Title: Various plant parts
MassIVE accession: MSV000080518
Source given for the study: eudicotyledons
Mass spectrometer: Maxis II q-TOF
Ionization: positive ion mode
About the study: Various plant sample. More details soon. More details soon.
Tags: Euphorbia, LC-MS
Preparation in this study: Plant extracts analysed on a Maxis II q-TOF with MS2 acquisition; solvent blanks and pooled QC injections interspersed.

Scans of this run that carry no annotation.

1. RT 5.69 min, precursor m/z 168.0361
88.0426, 9.1%; 91.0692, 6.6%; 107.9831, 9.6%; 108.9976, 11.4%; 109.0734, 20.3%; 118.0996, 3.3%; 122.8580, 9.6%; 123.0872, 11.2%; 124.0844, 18.7%; 125.0711, 9.1%; 125.0867, 7.4%; 125.8593, 6.8%; 126.0690, 8.9%; 132.0552, 4.8%; 139.0978, 10.6%; 150.0962, 23.9%; 151.0108, 100.0%; 151.0619, 18.5%; 151.0785, 13.9%; 151.1034, 19.1%; 151.8839, 5.6%; 152.0138, 7.4%; 166.2149, 5.1%; 168.0376, 56.1%

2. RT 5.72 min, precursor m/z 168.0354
89.0603, 10.0%; 98.0754, 9.0%; 108.0100, 8.0%; 109.0019, 21.8%; 110.0566, 9.4%; 124.0839, 8.4%; 125.0857, 12.0%; 126.0535, 7.1%; 126.0759, 8.6%; 150.0685, 28.4%; 151.0103, 100.0%; 151.0498, 5.3%; 151.1077, 26.5%; 152.0164, 7.4%; 152.1012, 16.3%; 168.0370, 81.6%

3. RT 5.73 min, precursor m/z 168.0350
84.0675, 13.4%; 89.0604, 9.3%; 96.9781, 4.3%; 97.0917, 13.5%; 98.0558, 12.5%; 108.0411, 10.0%; 109.0039, 20.5%; 109.0787, 8.0%; 124.0841, 6.1%; 125.0922, 15.1%; 126.0737, 7.0%; 127.0488, 5.5%; 140.0868, 4.1%; 141.0908, 7.8%; 146.9952, 9.4%; 150.0646, 9.6%; 151.0122, 100.0%; 151.0312, 22.6%; 151.0524, 6.6%; 151.0940, 42.1%; 152.0827, 7.3%; 152.1023, 8.2%; 153.0181, 9.4%

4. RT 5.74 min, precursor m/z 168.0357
89.0604, 6.4%; 112.1224, 7.0%; 114.9756, 4.6%; 123.0831, 6.1%; 125.0892, 7.1%; 126.0649, 6.6%; 135.9094, 6.1%; 150.0695, 4.6%; 150.0866, 5.5%; 151.0121, 100.0%; 151.0671, 4.6%; 152.0264, 7.4%; 168.0352, 39.8%

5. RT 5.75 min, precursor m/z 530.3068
83.0510, 36.7%; 161.0725, 8.5%; 237.1295, 5.5%; 253.1555, 10.8%; 255.1378, 9.2%; 271.1665, 7.6%; 277.1588, 5.2%; 285.1842, 7.6%; 295.1678, 15.9%; 296.1714, 4.1%; 311.1647, 3.6%; 313.1785, 14.9%; 337.1814, 8.6%; 413.2331, 100.0%; 414.2355, 28.1%; 415.2452, 3.2%; 530.3092, 6.3%

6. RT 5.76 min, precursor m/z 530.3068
83.0514, 25.9%; 161.0719, 3.3%; 163.0689, 4.3%; 237.1246, 5.0%; 253.1573, 9.3%; 255.1356, 10.8%; 271.1711, 5.4%; 277.1532, 3.4%; 295.1694, 13.5%; 313.1810, 11.7%; 337.1786, 5.8%; 413.2310, 100.0%; 413.2886, 4.2%; 414.2350, 26.4%; 415.2422, 5.9%; 530.3083, 6.2%

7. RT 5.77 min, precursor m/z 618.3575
83.0513, 15.1%; 247.1453, 3.3%; 265.1550, 6.7%; 275.1408, 8.5%; 276.1476, 3.1%; 293.1533, 100.0%; 294.1568, 18.8%; 311.1606, 16.8%; 312.1676, 3.5%; 381.2094, 6.0%; 393.2040, 17.1%; 394.2074, 5.7%

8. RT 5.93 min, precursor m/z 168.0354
82.0314, 28.9%; 82.0640, 12.9%; 86.0788, 10.7%; 89.9160, 8.0%; 109.0010, 14.5%; 109.0726, 3.4%; 124.0863, 8.3%; 124.1085, 7.0%; 125.0875, 27.2%; 126.0269, 6.6%; 126.0850, 6.1%; 127.0830, 16.8%; 127.1250, 6.3%; 150.0914, 11.1%; 150.1523, 5.1%; 151.0118, 100.0%; 151.0574, 20.9%; 151.0927, 48.6%; 152.1122, 14.6%

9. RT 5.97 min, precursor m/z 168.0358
82.0243, 8.9%; 84.0274, 13.9%; 84.9611, 8.4%; 98.0596, 4.9%; 107.0804, 11.1%; 108.9147, 6.9%; 109.0721, 27.7%; 121.0755, 8.9%; 124.0884, 8.0%; 125.0801, 22.1%; 126.0669, 9.7%; 126.0848, 9.7%; 133.0876, 11.7%; 141.0931, 4.4%; 150.0669, 14.6%; 151.0087, 100.0%; 151.0925, 50.2%; 152.0066, 9.7%; 153.9982, 6.8%; 168.0362, 69.9%

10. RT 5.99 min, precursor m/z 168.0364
89.0602, 6.1%; 109.0723, 4.5%; 110.0564, 5.3%; 111.0450, 4.8%; 111.0932, 3.5%; 113.0523, 3.8%; 123.0872, 5.3%; 123.9289, 5.0%; 125.0893, 10.5%; 149.0408, 5.2%; 149.0700, 6.3%; 150.0627, 30.9%; 151.0131, 100.0%; 151.0923, 17.2%; 168.0379, 41.8%

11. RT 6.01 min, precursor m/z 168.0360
72.0908, 7.5%; 76.9130, 3.3%; 86.9533, 4.6%; 109.0611, 12.7%; 109.9921, 4.3%; 110.0713, 6.7%; 123.0809, 6.7%; 124.0886, 4.3%; 125.0868, 16.0%; 127.1116, 6.5%; 133.0878, 6.9%; 146.0257, 5.9%; 151.0109, 100.0%; 151.0427, 4.7%; 151.0721, 5.8%; 151.0936, 15.5%; 152.0191, 4.0%; 152.0632, 7.2%

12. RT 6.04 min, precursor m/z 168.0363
82.0351, 8.7%; 100.9546, 6.3%; 109.0019, 4.7%; 109.9628, 6.0%; 110.0754, 21.0%; 122.0773, 11.7%; 124.1040, 6.7%; 125.0914, 6.3%; 125.9867, 6.7%; 126.0670, 7.1%; 150.0841, 8.3%; 151.0123, 100.0%; 151.0500, 6.3%; 151.0969, 11.2%; 152.0141, 19.4%; 162.9815, 4.5%; 168.0373, 71.5%
